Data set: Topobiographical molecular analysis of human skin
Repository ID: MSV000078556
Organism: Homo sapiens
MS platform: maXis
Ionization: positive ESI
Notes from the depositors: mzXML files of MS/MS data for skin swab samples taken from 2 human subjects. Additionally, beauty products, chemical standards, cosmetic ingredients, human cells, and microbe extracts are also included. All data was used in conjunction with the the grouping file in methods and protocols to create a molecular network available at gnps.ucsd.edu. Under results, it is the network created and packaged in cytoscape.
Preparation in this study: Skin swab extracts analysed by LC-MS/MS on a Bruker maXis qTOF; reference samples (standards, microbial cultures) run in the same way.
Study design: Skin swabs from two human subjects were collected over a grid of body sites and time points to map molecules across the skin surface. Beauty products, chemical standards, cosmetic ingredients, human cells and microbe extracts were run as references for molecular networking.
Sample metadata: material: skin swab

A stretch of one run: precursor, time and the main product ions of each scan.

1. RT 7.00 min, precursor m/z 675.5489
m/e        rel_int
133.0868   4
226.1330   3
333.1906   4
337.1041   41
338.1079   8
365.1364   100
366.1374   11
399.2653   4
672.5301   6
673.4153   3

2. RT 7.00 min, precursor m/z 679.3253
m/e        rel_int
177.1114   5
330.2391   5
337.1034   44
338.1065   13
365.1348   100
366.1401   22
367.1385   5
667.4608   8
667.9725   5
676.4802   6

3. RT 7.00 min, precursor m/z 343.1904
m/e        rel_int
105.0328   29
163.0745   100
164.0778   14
165.0795   4
263.0913   4
299.1685   4
307.2312   5
309.2033   4
333.1939   4
341.3360   6

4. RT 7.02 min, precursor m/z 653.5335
m/e        rel_int
133.0837   2
337.1045   100
338.1082   27
339.1143   5
365.1345   4
644.9506   3
645.4473   2

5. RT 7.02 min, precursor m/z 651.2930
m/e        rel_int
117.0931   4
133.0860   9
177.1173   4
337.1043   100
338.1071   28
339.1109   6
353.2206   4
365.1395   11
644.9493   8
645.4576   7

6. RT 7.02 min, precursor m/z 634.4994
m/e        rel_int
102.0678   8
133.0838   17
177.1129   9
337.0998   10
623.4246   10
631.2391   12
631.4512   61
631.9550   100
632.4522   47
632.9595   20

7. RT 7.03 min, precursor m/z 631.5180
m/e        rel_int
133.0858   9
177.1123   10
261.1103   11
337.1014   14
409.1263   20
410.1311   13
507.1990   21
508.1981   13
622.9406   15
629.2336   100

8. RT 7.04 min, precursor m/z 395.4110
m/e        rel_int
105.0694   14
131.0840   21
133.0885   18
145.1016   19
159.1151   28
195.1233   100
203.1787   18
271.2610   15
377.3258   79
378.3253   26

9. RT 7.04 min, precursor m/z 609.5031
m/e        rel_int
102.0672   44
133.0859   100
163.0753   52
221.1173   50
232.1247   40
267.1486   55
333.1890   46
395.3639   61
601.4186   41
602.4196   34

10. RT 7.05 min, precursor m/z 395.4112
m/e        rel_int
95.0878    14
115.0546   15
131.0848   22
145.1012   53
147.1158   19
160.1235   17
177.1125   20
195.1220   100
289.2877   16
377.3262   59

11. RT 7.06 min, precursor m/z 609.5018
m/e        rel_int
102.0678   64
133.0816   47
163.0739   83
164.0785   36
221.1178   58
251.0802   38
365.1266   72
395.3672   100
396.3773   53
531.3866   47

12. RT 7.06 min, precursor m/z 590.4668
m/e        rel_int
333.1801   8
337.1058   9
578.9122   22
579.4092   15
581.3880   19
581.8926   11
587.4258   86
587.9249   100
588.4297   42
588.9340   20

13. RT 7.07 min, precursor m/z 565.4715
m/e        rel_int
124.0817   16
133.0877   43
177.1105   19
285.2734   18
377.2127   23
556.9016   100
557.3992   47
557.9009   38
559.3759   36
559.8788   25

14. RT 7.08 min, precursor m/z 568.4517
m/e        rel_int
133.0846   19
177.1112   11
556.9000   23
557.4010   32
557.9005   14
559.3762   29
559.8755   10
565.4112   100
565.9145   100
566.4149   37

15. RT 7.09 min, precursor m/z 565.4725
m/e        rel_int
256.1335   26
277.1441   24
361.1798   28
479.0884   25
502.3991   25
539.4210   27
556.8987   100
557.3965   96
557.8970   49
559.3685   52

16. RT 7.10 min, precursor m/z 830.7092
m/e        rel_int
157.1211   100
215.1647   84
217.0779   84
269.7176   91
272.2016   59
389.9094   59
496.1796   57
717.2379   57
793.5402   89
813.5994   66

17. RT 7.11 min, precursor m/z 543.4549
m/e        rel_int
133.0847   28
151.1237   24
177.1091   21
360.2434   20
507.5057   26
513.7009   20
534.8837   100
535.3867   87
536.3853   44
541.3448   20

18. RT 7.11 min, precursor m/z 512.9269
m/e        rel_int
133.0860   82
177.1100   64
265.1676   91
285.2782   84
295.6973   100
407.2528   100
421.2283   82
509.8374   69
511.2981   76
511.3991   67

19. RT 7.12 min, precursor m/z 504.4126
m/e        rel_int
133.0875   17
333.1878   12
395.2256   16
493.3357   61
493.8391   40
494.3406   16
501.3178   21
501.8497   100
502.3489   81
502.8503   52

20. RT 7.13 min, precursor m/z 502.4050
m/e        rel_int
392.7441   19
490.8586   100
491.3595   59
491.8624   35
493.3354   90
493.8373   70
494.3375   23
499.3709   65
499.8737   82
500.3715   32

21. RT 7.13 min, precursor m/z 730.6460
m/e        rel_int
115.1116   61
150.0649   26
173.1515   69
175.1338   57
197.1343   27
231.1944   100
289.2331   47
291.2100   33
713.5400   94
715.5389   33

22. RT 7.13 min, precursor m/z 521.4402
m/e        rel_int
102.0739   26
133.0888   38
177.1095   25
229.0725   31
330.2356   23
414.7595   57
474.7597   24
512.8716   100
513.3705   43
515.3423   36

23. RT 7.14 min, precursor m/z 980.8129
m/e        rel_int
177.1109   71
223.1384   68
368.3795   90
762.0638   81
784.6714   71
821.6882   71
961.2542   74
963.6618   100
964.6924   81
977.7457   71

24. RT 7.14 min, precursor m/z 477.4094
m/e        rel_int
124.0818   6
133.0849   10
373.2168   11
373.7182   9
460.3353   8
468.8440   100
469.3474   46
469.8477   13
471.3216   35
471.8207   34

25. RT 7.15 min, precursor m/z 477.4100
m/e        rel_int
133.0855   11
362.2225   15
370.7337   14
373.2139   12
468.8456   100
469.3458   78
469.8448   24
471.3217   81
471.8208   29
472.3299   9

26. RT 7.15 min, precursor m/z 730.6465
m/e        rel_int
115.1122   43
173.1525   100
174.1546   19
231.1964   86
232.2005   14
233.1697   18
289.2383   35
347.2825   26
713.5388   39
714.5421   31

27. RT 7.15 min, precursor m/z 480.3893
m/e        rel_int
133.0850   21
468.8458   55
469.3463   47
469.8471   26
471.3216   100
471.8249   46
472.3267   23
477.3592   21
477.8589   29
478.3595   32

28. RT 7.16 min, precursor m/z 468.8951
m/e        rel_int
133.0848   69
177.1147   100
232.1292   70
253.2020   41
261.1111   55
362.2247   89
370.7351   61
460.3300   84
465.8090   45
467.2917   45

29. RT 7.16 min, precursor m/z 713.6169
m/e        rel_int
115.1120   28
117.0914   23
173.1530   100
174.1573   10
175.1332   9
231.1957   51
232.2004   16
233.1743   18
289.2357   19
347.2843   6

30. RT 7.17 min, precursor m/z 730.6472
m/e        rel_int
115.1115   22
173.1530   100
175.1316   13
231.1946   52
232.1973   9
233.1725   10
289.2369   33
347.2782   11
713.5400   36
714.5415   12

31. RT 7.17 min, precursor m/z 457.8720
m/e        rel_int
133.0853   31
348.7225   22
351.1993   22
446.8327   70
447.3325   59
447.8363   33
449.3098   100
449.8111   58
455.3453   37
455.8474   19

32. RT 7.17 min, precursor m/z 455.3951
m/e        rel_int
133.0853   12
177.1096   11
348.7224   11
438.3186   12
446.8319   100
447.3330   75
447.8368   15
449.3095   77
449.8086   40
450.3117   12

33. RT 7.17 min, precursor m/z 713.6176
m/e        rel_int
115.1108   29
117.0906   12
173.1529   100
174.1545   7
175.1327   10
176.1364   7
231.1941   28
289.2369   9
347.2796   13
367.2713   7

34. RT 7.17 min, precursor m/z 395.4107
m/e        rel_int
111.1175   47
119.0850   49
145.1019   88
157.0963   47
161.1282   100
173.1306   53
187.1438   75
233.2225   84
242.1944   82
256.2130   59

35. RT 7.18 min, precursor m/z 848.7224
m/e        rel_int
89.0578    16
133.0861   47
177.1119   52
221.1364   24
223.1559   19
285.2779   33
329.3076   16
831.6071   100
832.6077   94
833.6083   38

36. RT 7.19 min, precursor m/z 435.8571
m/e        rel_int
166.0894   14
254.1413   11
318.1940   15
329.1869   33
329.6861   13
424.8206   59
425.3200   34
427.2977   100
427.7939   54
433.3308   13

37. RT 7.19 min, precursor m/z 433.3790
m/e        rel_int
210.1197   18
326.7147   20
329.1792   17
329.6856   20
424.8168   81
425.3126   34
425.8185   19
427.2959   100
427.8000   41
428.2936   22

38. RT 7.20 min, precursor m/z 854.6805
m/e        rel_int
118.0942   33
178.9970   31
221.1335   32
243.0924   29
495.1654   29
615.2552   29
832.8208   37
850.6293   96
851.6284   100
852.6330   35

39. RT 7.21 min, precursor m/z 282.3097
m/e        rel_int
111.1180   32
121.1002   39
135.1158   31
198.1843   28
205.1951   22
226.2162   24
247.2409   100
248.2424   22
265.2528   90
266.2508   26

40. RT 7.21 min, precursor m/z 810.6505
m/e        rel_int
119.0879   30
211.0785   32
233.1192   30
363.1811   31
461.2967   31
465.3065   29
487.3218   29
806.6153   95
807.6097   100
808.5999   38

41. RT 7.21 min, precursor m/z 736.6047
m/e        rel_int
219.2115   69
245.0430   71
301.2179   74
323.1452   69
331.2186   74
366.1371   71
505.3456   100
563.3665   80
677.4945   69
732.5647   71

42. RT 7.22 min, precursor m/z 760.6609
m/e        rel_int
133.0861   29
177.1106   11
221.1360   11
285.2797   11
309.1922   11
329.3084   12
486.3042   11
547.3317   13
743.5505   100
744.5502   53

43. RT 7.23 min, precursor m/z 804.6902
m/e        rel_int
133.0876   18
221.1386   18
259.2388   18
441.2740   19
525.2830   23
659.3418   18
786.8330   22
787.5792   100
788.5831   22
800.4509   18

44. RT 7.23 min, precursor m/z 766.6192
m/e        rel_int
108.0872   27
435.1228   30
449.3074   39
601.8172   28
745.5780   35
746.5462   40
762.5834   79
763.5883   100
764.5294   29
764.5886   52

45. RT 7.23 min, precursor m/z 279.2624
m/e        rel_int
95.0837    44
111.1153   53
114.0916   46
123.1202   81
125.0956   47
128.1062   66
149.0227   67
149.1337   49
247.2417   100
265.2540   82

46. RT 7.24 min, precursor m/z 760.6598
m/e        rel_int
117.0917   15
133.0867   25
177.1125   20
265.1609   18
285.2769   20
309.1839   15
329.2957   23
547.3202   16
743.5491   100
744.5609   34

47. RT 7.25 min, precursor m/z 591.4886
m/e        rel_int
112.0884   5
249.1089   5
290.8229   6
411.3620   100
412.1516   5
412.3621   32
413.3708   8
429.3690   13
430.3759   10
431.3901   5

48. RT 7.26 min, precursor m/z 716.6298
m/e        rel_int
133.0856   49
177.1115   31
197.2263   19
221.1338   18
265.1635   21
285.2802   39
329.3042   38
699.5240   100
700.5268   67
701.5308   16

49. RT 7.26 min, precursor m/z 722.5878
m/e        rel_int
199.1295   56
210.1149   56
253.0437   56
299.2441   53
381.1016   64
591.4299   58
618.4703   53
714.0571   56
718.5482   100
719.5584   64

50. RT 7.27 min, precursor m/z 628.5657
m/e        rel_int
133.0834   35
145.1039   18
177.1129   22
285.2788   22
329.3098   37
337.0992   23
611.4744   88
612.4786   100
613.4659   26
625.3910   20

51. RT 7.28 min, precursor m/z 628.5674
m/e        rel_int
133.0856   21
177.1111   16
221.1400   11
265.1645   10
285.2774   12
329.3032   11
415.2528   9
416.2570   8
611.4709   100
612.4734   38

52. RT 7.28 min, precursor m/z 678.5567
m/e        rel_int
337.1054   44
338.1082   10
339.1143   4
365.1350   100
365.2339   2
366.1395   21
367.1411   5
499.9863   2
675.5265   3

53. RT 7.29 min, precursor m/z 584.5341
m/e        rel_int
133.0842   12
134.0903   8
161.1238   9
178.1177   7
285.2787   9
329.3084   11
371.2270   19
567.4471   100
568.4461   65
582.4486   9

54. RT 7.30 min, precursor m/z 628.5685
m/e        rel_int
133.0866   13
177.1116   18
221.1389   11
265.1671   14
285.2792   22
329.3050   13
415.2565   12
611.4725   100
612.4752   39
613.4789   15

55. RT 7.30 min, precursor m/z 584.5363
m/e        rel_int
133.0864   20
177.1108   20
221.1366   11
285.2786   13
329.3039   11
330.3071   9
371.2280   16
567.4467   100
568.4484   43
569.4537   7

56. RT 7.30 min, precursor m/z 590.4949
m/e        rel_int
175.1398   64
217.0973   74
231.2078   72
276.1916   64
446.1237   64
509.3524   62
570.4463   74
587.2548   77
588.4816   100
588.5179   79

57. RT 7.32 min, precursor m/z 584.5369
m/e        rel_int
133.0857   19
177.1115   15
221.1375   10
265.1675   5
285.2790   14
329.3034   12
371.2274   14
567.4460   100
568.4489   33
569.4519   8

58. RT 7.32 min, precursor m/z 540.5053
m/e        rel_int
133.0843   11
177.1122   7
221.1387   8
265.1640   6
285.2773   9
327.2005   17
329.3046   7
523.4197   100
524.4221   31
525.4268   4

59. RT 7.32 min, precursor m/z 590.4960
m/e        rel_int
115.0078   51
199.1184   45
227.0638   41
233.0774   100
241.1961   49
275.0926   41
282.2815   43
303.9607   43
366.1429   51
570.4614   61

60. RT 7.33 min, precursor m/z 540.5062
m/e        rel_int
133.0848   20
177.1124   13
221.1375   7
265.1647   4
285.2776   8
327.2013   17
329.3039   10
523.4200   100
524.4236   27
525.4269   7

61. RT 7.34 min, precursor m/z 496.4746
m/e        rel_int
133.0852   14
177.1123   7
197.2261   7
265.1683   5
283.1754   37
285.2779   18
329.3028   9
479.3943   100
480.3953   31
481.3979   8

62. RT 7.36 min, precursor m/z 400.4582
m/e        rel_int
107.0873   6
154.0535   7
338.3849   7
364.3873   12
366.3747   7
367.2391   7
382.4032   100
383.0847   8
383.3183   7
383.4049   21

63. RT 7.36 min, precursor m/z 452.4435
m/e        rel_int
133.0854   18
177.1144   10
197.2272   5
239.1487   29
285.2775   7
329.3033   7
391.3392   6
435.3671   100
436.3710   25
437.3676   4

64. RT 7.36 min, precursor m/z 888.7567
m/e        rel_int
99.0791    92
157.1194   96
194.9045   92
215.1609   89
217.0914   96
273.2075   100
287.8806   89
311.3008   100
324.1826   92
331.2043   92

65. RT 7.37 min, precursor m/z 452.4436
m/e        rel_int
133.0856   21
177.1122   11
221.1382   4
239.1478   25
240.1509   6
285.2791   8
329.3050   5
435.3671   100
436.3689   31
437.3740   5

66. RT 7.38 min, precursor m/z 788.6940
m/e        rel_int
115.1095   19
125.0980   24
173.1519   100
231.1939   66
289.2042   21
347.2821   30
529.3779   19
629.6196   20
771.5908   40
773.6319   19

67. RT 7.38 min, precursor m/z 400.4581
m/e        rel_int
106.0356   14
117.0851   11
141.1152   13
161.1313   13
171.1398   10
248.7762   12
333.1136   11
367.7648   15
382.4024   100
383.4082   27

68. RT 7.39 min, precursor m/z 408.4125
m/e        rel_int
113.1318   3
133.0854   11
151.0956   4
177.1126   10
195.1211   36
241.2510   3
285.2770   8
391.3413   100
392.3418   28
393.3492   6

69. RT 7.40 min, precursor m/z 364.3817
m/e        rel_int
133.0854   69
134.0876   7
151.0964   100
152.0969   7
243.0948   9
244.1072   6
285.2817   11
303.2848   7
347.3148   95
348.3198   21

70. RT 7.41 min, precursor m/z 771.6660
m/e        rel_int
115.1106   33
117.0904   11
173.1530   100
174.1551   11
175.1329   13
231.1950   40
232.1979   10
233.1763   10
289.2365   19
347.2762   8

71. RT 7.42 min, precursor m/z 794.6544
m/e        rel_int
174.1600   44
232.1970   46
365.1378   51
790.6169   100
791.6098   80
792.6263   70

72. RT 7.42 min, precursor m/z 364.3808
m/e        rel_int
111.1201   22
127.1456   17
133.0855   26
151.0976   100
174.1388   15
197.2274   17
243.1026   24
309.2626   17
342.1812   17
347.3133   70

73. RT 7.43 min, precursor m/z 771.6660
m/e        rel_int
115.1112   36
117.0914   7
173.1533   100
174.1568   9
175.1314   16
231.1951   54
232.1972   6
233.1746   12
289.2374   16
291.2141   10

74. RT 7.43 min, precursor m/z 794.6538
m/e        rel_int
790.6161   100
791.6176   76
792.6362   44

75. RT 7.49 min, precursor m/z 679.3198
m/e        rel_int
117.0939   3
286.6844   2
337.1042   54
338.1058   18
339.1118   6
351.2474   2
365.1349   100
366.1396   23
367.1432   8
677.4554   3

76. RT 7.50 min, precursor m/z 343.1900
m/e        rel_int
105.0331   28
106.0354   7
133.0837   3
138.0967   4
163.0742   100
164.0778   13
222.0969   3
291.1959   4
321.6852   3
341.2586   4

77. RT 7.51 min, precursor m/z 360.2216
m/e        rel_int
105.0326   32
106.0341   4
123.0474   4
163.0753   100
164.0765   17
169.1197   4
195.1349   3
233.9122   3
279.1833   3
338.2536   3

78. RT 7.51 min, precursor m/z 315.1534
m/e        rel_int
105.0332   22
106.0345   6
149.0588   100
150.0626   11
231.0203   6
275.2177   5
288.0256   7
288.7008   6
295.1823   7
313.2771   5

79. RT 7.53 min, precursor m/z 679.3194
m/e        rel_int
227.1835   3
321.1684   2
337.1050   65
338.1071   9
339.1188   2
365.1358   100
366.1368   20
366.1883   2
367.1376   7
368.1444   3

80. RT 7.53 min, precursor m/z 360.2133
m/e        rel_int
105.0326   29
106.0390   4
107.0400   2
163.0749   100
164.0796   15
165.0811   5
237.0578   2
267.0532   2
340.3961   3
343.1446   5

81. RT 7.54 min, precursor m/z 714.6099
m/e        rel_int
105.0338   11
131.0855   10
133.1032   21
161.1138   10
283.2618   100
284.2681   29
324.8562   11
552.8533   12
697.5099   31
699.5236   14

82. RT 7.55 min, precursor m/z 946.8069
m/e        rel_int
157.1228   80
181.1021   83
270.1783   97
292.2217   80
561.3611   77
773.5778   87
801.3668   87
916.9086   77
929.6797   100
930.6863   83

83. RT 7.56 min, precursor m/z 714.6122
m/e        rel_int
133.0860   10
221.1363   7
283.2642   100
284.2685   25
389.3170   13
419.3638   7
639.3312   6
697.5060   13
698.5112   11
699.4907   9

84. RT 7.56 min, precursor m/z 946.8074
m/e        rel_int
115.0739   100
149.1020   59
157.1235   56
213.0272   54
215.1575   71
309.2729   90
338.1077   54
346.3574   56
405.1907   63
929.6693   76

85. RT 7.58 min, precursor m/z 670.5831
m/e        rel_int
133.0852   15
163.0755   12
283.2633   100
284.2665   39
285.2658   11
325.1939   9
415.3436   17
653.4805   39
654.4843   23
655.4908   8

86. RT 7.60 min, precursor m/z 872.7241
m/e        rel_int
95.0851    14
115.1145   10
123.0763   10
177.1147   12
309.2783   100
310.2799   37
311.2872   14
321.1815   12
735.2408   10
855.6078   18

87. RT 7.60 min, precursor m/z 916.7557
m/e        rel_int
291.1013   48
309.2770   57
453.9535   83
545.9493   70
565.9672   75
657.9716   60
677.9771   73
770.0006   51
789.9920   100
790.9888   62

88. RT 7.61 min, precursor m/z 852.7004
m/e        rel_int
117.0940   39
151.1141   39
242.2101   37
309.2919   37
365.1308   39
447.2841   41
501.3617   36
680.0460   36
848.6509   100
849.6628   67

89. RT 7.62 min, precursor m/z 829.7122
m/e        rel_int
115.1119   48
117.0907   16
173.1516   100
175.1338   25
231.1964   71
233.1724   24
289.2368   28
309.2791   99
310.2811   19
405.3181   22

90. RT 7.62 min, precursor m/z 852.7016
m/e        rel_int
177.1640   23
184.1085   20
189.0483   20
337.0991   33
338.1087   42
562.2615   20
848.6550   100
849.6476   61
850.5292   21
850.6647   32

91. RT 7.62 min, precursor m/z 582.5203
m/e        rel_int
149.9651   4
177.1157   11
283.2633   100
284.2639   21
285.2678   7
365.1328   5
563.5068   5
565.4296   23
566.4306   21
566.4779   7

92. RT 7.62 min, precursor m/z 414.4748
m/e        rel_int
117.0892   39
175.1307   15
211.2464   8
217.0858   8
331.2108   13
367.3920   12
378.4001   19
396.4184   100
397.4224   32
398.4273   8

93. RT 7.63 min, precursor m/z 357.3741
m/e        rel_int
105.0336   45
125.0954   7
135.1161   9
163.0756   100
163.1483   7
279.2667   7
303.2335   6
303.3017   7
321.3104   14
355.2809   15

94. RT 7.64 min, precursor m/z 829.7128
m/e        rel_int
115.1113   28
117.0906   27
173.1534   100
174.1554   17
175.1310   12
231.1958   55
249.2055   10
289.2358   17
309.2769   13
347.2804   11

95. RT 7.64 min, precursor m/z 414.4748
m/e        rel_int
115.1087   6
117.0888   14
175.1317   8
331.2065   5
352.3925   5
362.3863   5
378.4111   10
379.4098   6
396.4197   100
397.4196   30

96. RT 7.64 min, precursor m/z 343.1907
m/e        rel_int
105.0334   37
119.0902   5
149.1335   4
163.0749   100
164.0786   14
169.1173   5
213.1607   4
239.2240   4
295.1959   4
341.2642   4

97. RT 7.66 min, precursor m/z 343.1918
m/e        rel_int
105.0332   46
131.0856   8
152.0859   6
161.0988   6
163.0739   100
164.0788   31
165.0796   7
301.1321   6
309.1756   8
340.3982   7

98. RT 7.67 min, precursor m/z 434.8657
m/e        rel_int
115.1116   55
173.1522   59
214.1539   45
231.1914   45
243.1755   46
261.1505   30
283.2654   37
424.3263   48
426.3050   100
427.8079   29

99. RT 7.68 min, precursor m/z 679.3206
m/e        rel_int
121.0379   2
139.0776   2
309.2896   2
337.1032   43
338.1079   9
339.1074   4
365.1353   100
366.1373   21
367.1358   4
677.5336   2

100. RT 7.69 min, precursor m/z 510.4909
m/e        rel_int
133.0852   40
177.1114   33
221.1416   12
283.1752   32
299.2928   14
313.2756   10
449.3380   11
493.4101   100
494.4120   50
495.7590   10

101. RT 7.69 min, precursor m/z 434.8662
m/e        rel_int
115.1099   46
173.1524   100
214.1547   46
243.1784   51
272.6956   26
301.2196   32
424.3277   42
426.3027   77
426.8078   74
433.2971   33

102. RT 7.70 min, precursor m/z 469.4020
m/e        rel_int
177.1098   25
188.1008   23
221.1431   25
239.1453   62
239.2425   22
434.0786   24
449.3824   100
450.3836   57
451.3904   28
466.4166   25

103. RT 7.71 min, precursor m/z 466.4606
m/e        rel_int
133.0850   14
177.1117   9
239.1519   17
240.1470   9
283.1741   6
299.2922   9
434.2859   6
449.3829   100
450.3871   36
451.3811   7

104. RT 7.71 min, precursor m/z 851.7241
m/e        rel_int
173.1503   18
174.1553   14
231.1977   9
232.2158   12
505.3500   13
543.4135   8
847.6545   87
848.6578   100
849.1144   9
849.6597   33

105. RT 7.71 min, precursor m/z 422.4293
m/e        rel_int
133.0850   17
195.1222   42
211.2364   9
269.2314   9
291.2437   8
338.1068   15
349.2495   9
405.3564   100
406.3583   40
407.3665   25

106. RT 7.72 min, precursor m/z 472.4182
m/e        rel_int
105.0602   37
121.1013   39
135.1155   42
139.1057   46
143.1063   42
217.2031   47
391.3477   40
417.2980   39
441.3589   40
453.3356   100

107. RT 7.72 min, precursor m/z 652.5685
m/e        rel_int
133.0872   3
141.1249   3
309.2801   11
310.2810   8
337.1037   100
338.1069   23
339.1060   3
415.2252   3
452.3396   3
635.4706   3

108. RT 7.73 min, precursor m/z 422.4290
m/e        rel_int
107.0689   5
133.0857   11
177.1130   10
195.1222   53
196.1243   5
197.1333   6
299.2932   10
337.1036   5
405.3574   100
406.3602   22

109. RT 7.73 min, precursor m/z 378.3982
m/e        rel_int
107.0710   7
131.0878   7
133.0859   33
141.1654   7
142.1699   7
149.0583   8
151.0949   100
155.1752   9
361.3300   53
362.3354   19

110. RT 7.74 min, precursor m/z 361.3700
m/e        rel_int
105.0330   38
106.0360   4
151.0985   7
163.0755   100
164.0772   9
165.0818   7
191.1728   3
211.2492   2
267.0567   3
284.2961   3

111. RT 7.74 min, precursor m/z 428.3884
m/e        rel_int
103.0525   55
133.1032   58
185.1080   63
191.0491   100
201.1689   68
261.1890   72
283.2578   58
321.2079   63
393.3432   60
412.3635   97

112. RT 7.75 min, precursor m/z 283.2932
m/e        rel_int
97.0658    33
121.1005   42
123.1163   34
135.1160   47
149.1310   48
163.1471   45
177.1638   33
181.1599   32
247.2414   100
265.2519   62

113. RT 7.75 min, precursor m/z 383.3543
m/e        rel_int
125.1360   35
126.9821   33
144.0879   40
238.0631   39
255.2149   35
339.2221   35
343.1668   39
359.1795   100
363.3387   32
381.2078   33

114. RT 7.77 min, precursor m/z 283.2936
m/e        rel_int
95.0855    31
109.1014   28
121.0997   41
135.1159   40
149.1315   47
153.1268   28
163.1463   32
167.1425   27
247.2405   100
265.2526   41

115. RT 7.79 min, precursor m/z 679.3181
m/e        rel_int
187.1124   2
337.1048   41
338.1088   15
339.1042   3
365.1356   100
366.1379   22
367.1421   3
581.3776   2
663.4688   3
677.4421   3

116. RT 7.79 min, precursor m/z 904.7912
m/e        rel_int
173.1550   82
219.0675   67
231.1918   85
283.2659   100
290.2335   62
330.0947   57
403.2201   65
405.3148   85
440.7651   57
561.1351   60

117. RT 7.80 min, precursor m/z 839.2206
m/e        rel_int
117.0901   47
173.1516   79
232.2006   60
327.8661   39
387.2641   59
506.0467   40
523.3577   100
524.3624   66
836.5595   49
837.5755   44

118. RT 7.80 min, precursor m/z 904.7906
m/e        rel_int
115.1102   37
117.0909   56
173.1559   100
231.1952   64
283.2634   47
289.2354   34
291.2135   34
414.4277   33
900.6666   44
901.7186   36
